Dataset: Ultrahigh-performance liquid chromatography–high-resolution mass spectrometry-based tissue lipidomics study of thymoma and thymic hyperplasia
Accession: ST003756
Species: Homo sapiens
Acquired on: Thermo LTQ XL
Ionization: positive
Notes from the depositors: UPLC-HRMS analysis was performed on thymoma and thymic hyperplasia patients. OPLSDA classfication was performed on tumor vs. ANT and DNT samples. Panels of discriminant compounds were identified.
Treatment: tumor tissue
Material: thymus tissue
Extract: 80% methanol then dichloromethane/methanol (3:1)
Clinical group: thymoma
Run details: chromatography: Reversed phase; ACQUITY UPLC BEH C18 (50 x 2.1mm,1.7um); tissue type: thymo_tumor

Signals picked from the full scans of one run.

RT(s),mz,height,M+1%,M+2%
448,742.577,2.0e6,43,2
448,886.630,1.5e5,-,-
449,794.608,2.2e7,50,14
452,794.585,1.3e5,-,-
456,788.543,1.4e5,43,-
457,742.540,2.7e5,-,-
460,772.587,1.3e6,39,6
460,792.554,1.1e5,45,17
461,724.530,8.6e6,46,11
462,810.603,8.1e6,51,12
462,834.603,3.9e6,52,-
464,820.621,6.6e5,37,9
465,102.127,2.6e5,-,-
466,750.546,4.4e6,46,8
466,768.559,1.8e5,45,10
466,780.590,1.2e5,-,-
468,680.482,5.8e6,45,9
468,663.455,7.1e5,30,6
469,836.617,2.0e6,41,7
469,708.513,1.2e6,41,6
470,906.606,1.7e5,45,-
471,744.593,3.9e6,45,7
472,862.631,1.6e5,52,16
474,770.605,3.2e6,36,5
475,102.127,3.3e5,6,-
476,384.348,1.4e6,22,1
477,429.405,3.2e5,17,-
479,121.122,2.3e5,-,-
479,776.558,2.1e5,40,7
481,538.520,2.1e6,36,3
484,734.531,2.0e5,29,9
485,734.637,1.2e5,33,13
487,734.573,4.6e7,44,11
487,814.559,3.9e5,43,10
487,735.599,1.3e5,24,-
489,734.514,1.2e5,-,-
490,731.610,7.9e5,30,-
490,760.544,1.8e5,-,-
491,760.557,2.9e5,-,-
491,761.615,1.4e5,-,-
492,760.656,1.5e5,45,-
495,760.588,7.7e7,47,12
495,761.553,1.8e5,33,-
495,793.556,1.7e5,20,15
496,761.618,2.3e5,24,-
497,760.566,5.5e5,42,11
497,792.553,3.9e5,-,-
499,810.573,2.2e5,43,-
500,810.638,2.0e5,43,14
500,761.623,1.6e5,-,-
500,810.562,1.4e5,65,-
503,810.603,3.1e7,50,-
503,836.617,1.5e6,44,9
503,813.609,5.4e5,10,-
504,770.606,7.5e5,37,8
504,783.638,2.6e5,44,11
504,760.636,1.5e5,-,-
504,732.592,1.4e5,44,-
506,786.563,1.1e5,46,17
507,796.621,4.2e5,-,-
509,786.573,1.3e5,-,-
510,797.624,2.0e5,25,-
511,750.546,8.8e5,33,-
512,809.654,8.6e5,38,-
514,782.606,1.5e5,42,-
516,794.607,1.5e6,43,-
519,726.545,1.9e5,34,-
519,776.559,1.1e5,-,-
521,760.554,1.5e5,50,17
522,786.541,1.1e5,47,-
522,760.638,1.1e5,-,-
523,840.573,1.8e5,-,-
524,786.651,1.2e5,36,11
527,786.603,3.7e7,49,13
530,786.639,2.3e5,48,13
530,786.565,1.9e5,-,-
531,786.629,2.2e5,51,14
532,738.544,1.3e5,-,-
536,718.540,6.7e5,30,5
537,768.557,9.2e6,46,11
538,794.569,2.9e5,42,9
540,121.122,2.3e5,-,-
542,820.621,5.0e5,40,-
543,744.556,9.5e5,38,5
543,786.574,1.1e5,-,-
545,796.623,3.1e6,44,8
549,822.638,1.1e6,42,7
551,102.127,3.2e5,-,-
553,718.577,3.4e6,45,7
557,776.561,6.4e5,37,4
559,836.618,1.2e6,43,2
559,121.122,2.3e5,-,-
559,746.597,1.6e5,14,-
560,684.204,9.7e5,51,28
561,744.592,2.8e6,43,-
561,752.562,2.4e6,42,6
561,790.561,2.0e6,40,7
561,794.607,1.4e6,43,-
561,748.587,5.2e5,34,7
561,835.668,1.9e5,46,-
562,815.624,1.8e5,11,-
565,812.618,1.3e7,50,13
566,744.558,1.5e6,39,5
566,102.127,3.0e5,-,-
568,778.576,3.9e5,38,-
571,774.603,1.3e6,40,6
571,838.633,9.3e5,40,-
571,102.127,3.0e5,-,-
572,797.651,1.1e5,55,-
577,720.593,5.5e6,44,8
578,121.122,2.4e5,-,-
579,746.609,1.7e7,46,12
582,749.615,1.9e5,10,-
582,746.578,1.2e5,45,-
583,864.647,1.6e5,48,15
584,102.127,3.4e5,-,-
584,634.540,1.2e5,-,-
587,822.638,8.0e5,45,9
590,796.624,5.0e6,50,12
591,660.556,1.2e5,31,10
593,772.624,1.7e6,43,8
596,102.127,3.8e5,-,-
596,121.122,2.3e5,-,-
598,794.571,4.2e5,37,8
601,102.127,3.7e5,-,-
604,770.572,1.3e6,42,5
604,848.654,4.7e5,39,11
606,753.565,2.1e6,22,-
606,778.576,4.4e5,-,-
609,752.561,4.4e6,-,-
609,702.545,1.0e6,39,-
610,838.635,3.2e6,51,11
610,779.578,1.7e5,15,-
613,121.122,2.4e5,-,-
615,102.127,4.1e5,-,-
616,728.560,2.5e5,-,-
621,610.541,4.0e5,29,3
621,121.122,2.1e5,-,-
624,121.122,2.4e5,-,-
626,429.406,9.4e5,-,-
628,406.329,1.7e5,15,-
630,636.557,5.1e5,33,4
632,102.127,4.6e5,-,-
633,430.408,2.2e5,-,-
633,177.034,1.1e5,-,-
637,102.127,4.5e5,-,-
637,121.122,2.3e5,-,-
638,785.656,8.3e5,40,7
641,121.122,2.4e5,-,-
643,762.603,4.1e6,47,10
644,102.127,4.1e5,-,-
649,759.640,3.2e5,31,6
651,864.647,1.2e5,57,-
651,814.634,1.6e6,43,7
651,796.587,7.1e5,39,7
654,814.675,1.1e5,14,-
655,788.620,1.7e7,49,13
657,811.671,8.3e6,53,13
659,121.122,2.5e5,-,-
662,102.127,4.1e5,-,-
663,785.657,7.1e5,35,-
664,798.637,1.3e5,39,12
666,636.556,1.6e5,-,-
670,121.122,2.3e5,-,-
672,102.127,4.5e5,-,-
675,121.122,2.3e5,-,-
675,778.577,1.9e5,-,-
677,102.127,4.9e5,-,-
677,237.092,1.4e5,6,-
679,824.653,2.5e5,40,10
680,840.648,1.9e5,41,-
681,102.127,4.8e5,-,-
681,121.122,2.3e5,-,-
683,102.127,4.9e5,-,-
683,754.575,1.0e5,40,-
688,102.127,4.7e5,-,-
688,121.122,2.3e5,-,-
699,102.127,4.8e5,-,-
702,746.573,1.7e6,43,7
707,102.127,5.0e5,-,-
713,121.122,2.1e5,-,-
713,808.667,1.2e5,39,-
716,102.127,5.1e5,-,-
717,824.654,2.1e5,-,-
718,102.127,5.5e5,-,-
718,237.092,1.5e5,-,-
722,102.127,5.5e5,-,-
725,102.127,5.7e5,-,-
727,102.127,5.3e5,-,-
727,799.670,3.0e5,35,6
727,177.034,1.1e5,3,-
729,102.127,6.0e5,-,-
735,102.127,5.9e5,-,-
735,780.593,5.2e5,42,5
735,758.224,3.0e5,57,35
735,177.034,1.1e5,-,-
741,121.122,2.4e5,-,-
742,102.127,5.7e5,-,-
751,102.127,5.9e5,-,-
762,102.127,5.9e5,-,-
762,748.623,2.3e5,29,6
764,850.671,5.6e5,48,9
767,102.127,5.9e5,-,-
768,121.122,2.1e5,-,-
769,774.638,1.4e5,-,-
770,662.574,5.2e5,46,5
771,102.127,5.5e5,-,-
772,612.557,1.6e5,-,-
773,824.655,2.8e5,-,-
776,825.657,1.1e5,-,-
778,121.122,2.1e5,-,-
779,102.127,5.6e5,-,-
784,102.127,6.1e5,-,-
786,638.572,1.4e5,25,4
787,876.687,8.7e5,55,9
788,121.122,2.0e5,-,-
791,102.127,6.7e5,-,-
795,177.034,1.1e5,-,-
798,102.127,6.2e5,-,-
805,102.127,6.4e5,-,-
810,102.127,6.6e5,-,-
818,638.572,1.4e5,28,4
821,102.127,6.1e5,-,-
821,630.619,2.7e5,32,5
828,813.688,1.0e7,53,15
832,102.127,5.0e5,-,-
836,121.122,3.0e5,-,-
837,647.460,1.1e6,40,5
837,787.672,1.1e6,46,7
837,102.127,5.3e5,-,-
837,816.647,1.6e5,37,-
838,842.663,1.9e5,41,10
840,839.701,2.8e5,40,8
841,646.615,1.1e6,43,5
841,121.122,3.2e5,-,-
844,121.122,3.5e5,-,-
845,664.588,2.8e5,28,5
846,102.127,5.4e5,-,-
850,868.680,2.3e5,39,9
855,810.685,1.2e6,47,6
856,121.122,4.2e5,-,-
858,902.701,3.2e5,43,10
862,690.603,1.3e5,34,5
863,118.086,1.1e5,-,-
863,876.686,3.1e5,41,-
864,121.122,4.4e5,-,-
865,102.127,6.4e5,-,-
865,790.560,1.2e5,-,-
866,132.102,1.1e5,-,-
870,102.127,6.0e5,-,-
870,801.686,2.2e5,-,-
872,802.670,1.0e5,42,10
873,878.703,3.1e6,56,14
874,828.685,2.5e5,38,7
874,680.480,1.3e5,-,-
875,614.572,2.3e5,26,4
876,852.687,8.9e5,47,-
877,102.127,6.2e5,-,-
877,121.122,5.2e5,-,-
877,640.588,2.7e5,29,3
877,904.716,2.1e5,45,11
881,632.635,2.4e6,44,8
881,677.693,2.5e5,32,5
881,854.700,2.2e5,35,9
883,606.619,6.0e5,35,4
883,102.127,6.4e5,-,-
883,658.650,1.2e5,33,6
884,177.034,1.5e5,-,-
885,102.127,6.3e5,-,-
887,648.630,2.8e6,47,9
887,121.122,5.6e5,-,-
887,693.687,2.3e5,38,6
888,870.695,2.0e5,40,11
891,815.702,1.7e6,48,8
891,622.614,1.7e5,29,6
892,102.127,6.1e5,-,-
892,121.122,6.0e5,-,-
896,121.122,6.1e5,-,-
899,121.122,6.1e5,-,-
900,812.698,1.3e5,-,-
902,102.127,7.2e5,-,-
903,102.127,7.2e5,-,-
903,132.102,1.3e5,4,-
903,118.086,1.3e5,-,-
906,102.127,6.9e5,-,-
909,121.122,6.1e5,-,-
910,102.127,7.2e5,-,-
911,121.122,5.9e5,-,-
911,880.717,2.7e5,41,7
912,103.111,1.3e5,-,-
913,121.122,6.2e5,-,-
915,634.651,8.8e5,43,5
916,102.127,7.6e5,-,-
923,102.127,7.6e5,-,-
923,650.645,2.8e5,31,6
926,121.122,6.7e5,-,-
926,132.102,1.3e5,-,-
926,118.086,1.3e5,-,-
927,102.127,7.9e5,-,-
933,103.111,1.4e5,-,-
935,121.122,6.8e5,-,-
936,102.127,7.9e5,-,-
936,132.102,1.1e5,-,-
941,102.127,8.0e5,-,-
942,103.111,1.4e5,-,-
943,118.086,1.4e5,-,-
945,121.122,7.3e5,-,-
946,102.127,8.0e5,-,-
948,118.086,1.3e5,-,-
949,102.127,7.7e5,-,-
952,102.127,8.1e5,-,-
953,121.122,7.5e5,-,-
956,880.721,9.4e5,59,11
956,121.122,7.6e5,-,-
956,908.750,2.2e5,53,13
957,894.755,1.0e5,52,11
958,102.127,8.2e5,-,-
958,118.086,1.4e5,-,-
960,102.127,7.7e5,-,-
963,102.127,8.1e5,-,-
966,102.127,8.3e5,-,-
968,818.725,2.5e5,33,6
968,792.709,1.9e5,37,-
970,102.127,7.2e5,-,-
971,844.741,4.5e5,44,-
972,102.127,7.9e5,-,-
973,924.802,2.3e5,50,-
974,896.773,1.5e6,61,-
975,870.758,1.0e6,56,12
977,946.786,1.0e5,69,-
977,920.771,1.8e5,59,-
977,118.086,1.4e5,-,-
978,103.111,1.7e5,-,-
979,714.619,3.2e5,37,6
982,121.122,9.3e5,-,-
984,922.788,5.5e5,54,-
985,102.127,7.9e5,-,-
986,794.724,3.3e5,-,-
989,846.758,1.7e6,57,12
989,820.741,8.6e5,49,7
990,872.774,7.2e6,60,20
990,898.789,4.6e6,61,33
990,795.727,1.2e5,18,-
990,877.725,1.2e5,54,18
991,121.122,1.0e6,-,-
991,690.619,4.2e5,32,7
991,102.091,1.2e5,4,-
992,926.816,3.0e5,56,13
992,103.111,2.0e5,-,-
992,948.801,1.6e5,51,-
993,121.122,1.0e6,-,-
993,102.127,7.8e5,-,-
998,102.127,7.4e5,-,-
998,950.817,2.2e5,52,18
999,808.739,2.1e5,43,8
999,716.634,1.5e5,37,6
1000,924.803,7.9e5,54,-
1000,102.127,7.7e5,-,-
1001,369.352,1.2e5,16,-
1002,666.619,3.5e5,37,6
1002,103.111,2.1e5,-,-
1002,834.755,1.5e5,48,-
1003,102.127,6.9e5,-,-
1005,100.091,2.7e5,-,-
1005,692.634,2.0e5,38,7
1006,822.757,9.8e5,48,7
1006,879.741,1.6e5,52,15
1006,796.739,1.6e5,47,-
1006,874.789,1.2e7,60,21
1006,900.804,6.1e6,63,32
1006,848.773,3.2e6,57,14
1006,102.127,6.4e5,-,-
1006,100.091,3.5e5,-,-
1006,100.202,2.2e5,-,-
1006,895.715,1.1e5,52,18
1007,121.122,1.1e6,-,-
1007,118.086,1.6e5,-,-
1008,174.160,1.4e5,-,-
1009,718.650,1.7e5,41,8
1010,121.122,1.1e6,-,-
1010,102.127,7.7e5,-,-
1011,926.818,5.2e5,50,-
1013,952.832,1.3e5,61,-
1016,836.771,2.0e5,47,7
1016,810.755,1.3e5,39,10
1017,102.127,7.7e5,-,-
1017,862.787,1.4e5,48,-
1018,102.127,7.9e5,-,-
1021,103.111,2.2e5,-,-
1022,876.805,6.9e6,60,20
1022,100.315,2.5e5,-,-
1022,881.756,1.2e5,56,17
1023,902.820,4.2e6,62,28
1023,850.789,2.4e6,57,13
1023,121.122,1.1e6,-,-
1023,928.833,3.2e5,55,-
1023,100.426,1.5e5,-,-
1024,824.772,2.8e5,41,-
1025,121.122,1.2e6,-,-
1025,930.848,1.7e5,-,-
